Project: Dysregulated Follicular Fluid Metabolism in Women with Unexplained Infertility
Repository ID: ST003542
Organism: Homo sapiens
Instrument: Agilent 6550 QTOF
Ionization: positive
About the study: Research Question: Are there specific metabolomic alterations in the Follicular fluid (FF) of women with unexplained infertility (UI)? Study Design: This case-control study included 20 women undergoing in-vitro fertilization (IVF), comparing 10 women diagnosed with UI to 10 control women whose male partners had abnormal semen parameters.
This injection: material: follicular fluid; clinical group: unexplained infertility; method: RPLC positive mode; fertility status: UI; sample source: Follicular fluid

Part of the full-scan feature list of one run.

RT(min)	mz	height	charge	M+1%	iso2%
10.75	928.6804	5.0e3	-	-	-
10.75	124.9977	4.9e3	-	-	-
10.75	796.5376	4.9e3	-	-	-
10.75	737.5711	4.5e3	-	-	-
10.75	802.5778	4.3e3	-	-	-
10.75	370.2516	4.1e3	-	-	-
10.80	798.5534	1.3e4	1	51	-
10.80	772.5386	1.2e4	1	49	-
10.80	582.5840	1.2e4	-	-	-
10.80	721.5701	8.5e3	-	-	-
10.80	282.2748	8.3e3	-	-	-
10.80	800.5670	5.6e3	1	68	-
10.80	762.4962	5.4e3	1	48	-
10.80	868.6585	4.9e3	-	-	-
10.80	685.5539	4.8e3	-	-	-
10.80	371.2587	3.1e3	-	-	-
10.80	822.5524	2.5e3	-	-	-
10.80	824.5685	2.2e3	-	-	-
10.85	607.3825	1.4e4	1	44	-
10.85	599.4941	7.7e3	1	49	-
10.85	707.5292	7.5e3	-	-	-
10.85	623.4947	6.4e3	-	-	-
10.85	788.5137	4.7e3	-	-	-
10.85	786.4957	4.5e3	-	-	-
10.85	802.5255	3.5e3	1	51	-
10.85	554.5418	3.4e3	-	-	-
10.85	685.4251	3.1e3	-	-	-
10.85	852.6639	2.5e3	-	-	-
10.85	803.6486	2.4e3	-	-	-
10.85	658.5139	2.4e3	-	-	-
10.85	523.4641	1.9e3	-	-	-
10.85	400.2805	1.9e3	-	-	-
10.85	802.6375	1.7e3	-	-	-
10.89	694.4862	1.2e4	-	-	-
10.89	700.5200	1.2e4	-	-	-
10.89	565.5577	1.2e4	-	-	-
10.89	718.5322	9.9e3	-	-	-
10.89	805.6060	7.0e3	-	-	-
10.89	803.5911	4.5e3	-	-	-
10.89	779.5913	4.1e3	-	-	-
10.89	601.5083	3.7e3	-	-	-
10.89	854.5605	3.1e3	1	52	-
10.89	610.6144	2.5e3	-	-	-
10.89	634.5352	2.3e3	-	-	-
10.89	609.5155	2.1e3	-	-	-
10.89	615.4859	1.4e3	-	-	-
10.89	358.2225	1.2e3	-	-	-
10.95	575.4945	8.8e3	-	-	-
10.95	594.5729	8.5e3	1	41	-
10.95	828.5409	6.5e3	1	53	-
10.95	638.5622	2.9e3	-	-	-
10.95	337.2680	2.8e3	-	-	-
10.95	611.5326	2.2e3	-	-	-
10.95	792.6453	1.6e3	-	-	-
10.95	314.2714	1.0e3	-	-	-
11.00	793.5474	7.6e3	-	-	-
11.00	551.4951	3.2e3	-	-	-
11.00	339.2837	3.0e3	1	24	-
11.00	640.5762	1.6e3	-	-	-
11.00	619.5189	1.2e3	-	-	-
11.00	651.5247	1.0e3	-	-	-
11.00	614.5593	7.7e2	-	-	-
11.07	577.5099	9.7e3	1	38	-
11.07	603.5249	4.0e3	1	36	-
11.07	299.2322	1.8e3	-	-	-
11.14	796.5834	7.7e3	-	-	-
11.14	579.5241	1.9e3	-	-	-
11.23	596.5883	5.4e3	1	40	-
11.23	622.6045	1.4e3	-	-	-
11.29	647.4495	2.7e3	1	43	-
11.29	888.5554	9.2e2	1	51	-
11.29	904.5796	4.4e2	-	-	-
11.34	624.6192	1.1e3	1	40	-
11.34	522.5883	7.9e2	-	-	-
11.36	627.5259	6.2e3	1	42	-
11.45	887.5517	1.8e3	-	-	-
11.45	781.6065	1.3e3	-	-	-
11.45	817.5813	6.2e2	-	-	-
11.52	550.6200	7.9e2	-	-	-
11.55	629.5386	1.5e3	-	-	-
11.60	723.7241	5.6e2	-	-	-
11.72	751.7537	1.0e3	-	-	-
11.80	756.5771	1.6e3	-	-	-
11.80	859.5899	1.3e3	-	-	-
11.80	857.5745	9.5e2	-	-	-
11.80	645.5509	6.5e2	-	-	-
11.85	733.6080	1.2e4	-	-	-
11.85	820.6101	1.2e4	-	-	-
11.85	745.6024	1.2e4	-	-	-
11.85	870.7431	1.2e4	1	61	-
11.85	720.5795	1.1e4	1	47	11
11.85	367.3299	9.4e3	1	29	-
11.85	690.6085	9.3e3	1	52	-
11.85	718.5656	7.7e3	1	48	-
11.85	775.5954	7.5e3	-	-	-
11.85	820.7267	5.9e3	1	61	-
11.85	844.7275	4.5e3	1	52	-
11.85	695.5639	4.4e3	1	47	28
11.85	846.6254	3.8e3	1	67	-
11.85	862.6204	3.3e3	-	-	-
